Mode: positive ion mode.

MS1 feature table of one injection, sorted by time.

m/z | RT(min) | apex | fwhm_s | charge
236.184 | 40.00 | 9.5e4 | 7 | -
609.291 | 40.00 | 5.2e4 | 1211 | -
541.281 | 40.06 | 3.7e4 | 21 | -
378.040 | 40.12 | 5.2e4 | 8 | -
236.184 | 40.19 | 9.8e4 | 66 | -
378.031 | 40.32 | 9.9e4 | 1220 | -
378.040 | 40.32 | 4.6e4 | 12 | -
235.180 | 40.36 | 4.6e5 | 14 | 1
540.612 | 40.36 | 1.2e5 | 544 | -
235.176 | 40.36 | 7.1e4 | 12 | -
1102.698 | 40.39 | 9.5e4 | 1917 | -
376.042 | 40.46 | 5.4e4 | 27 | 1
599.409 | 40.46 | 5.2e4 | 13 | 1
415.211 | 40.54 | 4.8e5 | 12 | 1
235.180 | 40.54 | 4.7e5 | 55 | -
846.442 | 40.54 | 1.4e5 | 10 | 1
1023.484 | 40.54 | 1.3e5 | 12 | 1
790.242 | 40.54 | 1.0e5 | 12 | 1
415.200 | 40.54 | 7.0e4 | 12 | 1
432.243 | 40.54 | 4.1e4 | 14 | 1
432.238 | 40.57 | 6.0e5 | 12 | 1
532.290 | 40.57 | 1.2e5 | 16 | 1
415.207 | 40.57 | 8.1e4 | 14 | 1
649.384 | 40.57 | 5.0e4 | 12 | 1
867.371 | 40.57 | 4.4e4 | 10 | 1
446.253 | 40.57 | 4.0e4 | 12 | -
378.035 | 40.60 | 5.6e5 | 1229 | -
376.042 | 41.05 | 4.7e4 | 35 | -
235.176 | 41.15 | 8.1e4 | 66 | -
378.039 | 41.28 | 4.9e4 | 29 | -
454.292 | 41.31 | 3.0e5 | 13 | 1
236.184 | 41.31 | 1.1e5 | 9 | -
454.287 | 41.31 | 3.9e4 | 11 | -
454.279 | 41.31 | 3.8e4 | 11 | -
1118.721 | 41.40 | 2.2e5 | 216 | 1
469.353 | 41.40 | 8.1e4 | 84 | 1
266.232 | 41.47 | 3.8e4 | 21 | -
235.180 | 41.50 | 4.5e5 | 18 | -
470.357 | 41.50 | 3.8e4 | 48 | -
380.033 | 41.76 | 1.4e5 | 11 | -
